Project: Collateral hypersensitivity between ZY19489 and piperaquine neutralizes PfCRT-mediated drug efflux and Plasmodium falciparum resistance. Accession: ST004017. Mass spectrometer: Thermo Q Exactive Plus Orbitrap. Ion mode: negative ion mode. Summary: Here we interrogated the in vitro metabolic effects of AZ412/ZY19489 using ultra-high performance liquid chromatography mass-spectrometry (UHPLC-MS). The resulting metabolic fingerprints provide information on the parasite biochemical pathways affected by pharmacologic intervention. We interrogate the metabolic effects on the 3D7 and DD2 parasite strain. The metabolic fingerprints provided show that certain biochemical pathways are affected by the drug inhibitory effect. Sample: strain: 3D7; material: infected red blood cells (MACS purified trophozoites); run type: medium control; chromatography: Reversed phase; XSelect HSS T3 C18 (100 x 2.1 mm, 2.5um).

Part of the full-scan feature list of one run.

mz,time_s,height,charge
262.039,1019,3.4e5,-
263.035,1019,2.2e5,-
261.042,1019,2.2e5,-
326.198,1019,1.8e5,1
306.046,1019,1.0e5,-
305.049,1019,7.9e4,-
254.140,1022,4.8e5,1
302.198,1022,2.8e5,1
268.120,1023,2.1e5,1
280.133,1023,6.1e4,1
401.340,1024,7.9e4,1
294.112,1026,1.0e5,1
351.266,1028,8.3e4,1
392.265,1030,1.1e5,1
310.239,1031,6.6e5,1
399.324,1031,4.0e5,1
286.167,1032,2.1e5,1
268.192,1032,1.2e5,1
406.280,1032,7.6e5,1
405.284,1032,3.9e5,-
382.259,1034,9.9e4,1
324.255,1034,2.1e5,1
303.193,1036,9.1e4,1
529.423,1036,6.5e4,1
317.245,1037,2.8e5,1
379.298,1037,6.2e4,1
426.108,1038,6.9e4,1
252.198,1038,6.2e4,1
264.138,1039,6.5e5,1
274.167,1039,6.2e5,1
342.229,1039,4.5e5,1
261.135,1039,8.7e4,1
282.208,1039,1.8e5,1
397.308,1040,2.0e5,1
429.371,1040,1.1e5,1
499.413,1040,9.5e4,1
284.188,1041,6.4e5,1
352.248,1041,9.3e4,-
256.120,1041,1.8e5,1
331.266,1041,6.5e4,-
332.262,1042,2.8e5,1
366.233,1042,1.1e5,1
252.125,1042,1.1e5,1
376.269,1042,1.1e5,1
316.141,1043,6.9e4,1
284.224,1045,5.3e5,1
278.177,1045,2.7e5,1
267.172,1046,6.3e4,1
271.240,1048,1.4e5,1
333.196,1048,7.9e4,1
375.279,1049,3.9e5,1
258.172,1049,1.8e5,1
331.261,1049,8.9e4,-
357.240,1049,8.1e4,1
385.308,1049,2.3e5,-
339.303,1049,1.5e5,1
334.186,1049,8.5e4,1
353.281,1050,4.4e5,1
258.135,1050,3.0e5,1
250.182,1050,2.5e5,1
277.193,1050,8.2e4,1
292.133,1050,7.3e4,-
263.154,1050,6.1e4,-
321.183,1052,9.7e4,1
435.053,1052,4.4e5,1
375.031,1052,2.7e5,1
277.018,1052,2.1e5,1
288.146,1052,2.1e5,1
354.046,1052,1.1e5,-
574.241,1052,6.2e4,1
518.178,1053,3.9e5,1
836.259,1053,3.6e5,1
729.089,1053,2.6e5,1
590.236,1053,2.1e5,1
550.996,1053,2.1e5,1
780.196,1053,1.9e5,1
892.321,1053,1.7e5,1
411.008,1053,8.7e4,1
421.037,1053,8.1e4,1
908.316,1053,2.6e5,1
379.297,1053,1.1e5,1
270.135,1055,2.6e5,1
359.255,1055,2.2e5,-
289.128,1055,7.5e4,-
319.144,1055,6.3e4,-
332.209,1055,8.3e4,-
368.185,1055,6.7e4,1
353.063,1056,9.0e4,-
293.140,1056,4.0e5,1
329.117,1056,1.5e5,1
334.150,1057,9.4e4,-
255.172,1057,7.8e4,1
318.155,1058,3.9e5,1
317.158,1058,1.9e5,1
338.198,1058,1.7e5,1
294.133,1058,1.4e5,1
301.214,1058,1.1e5,1
269.188,1058,8.7e4,1
439.283,1059,1.0e5,1
277.169,1059,8.3e4,1
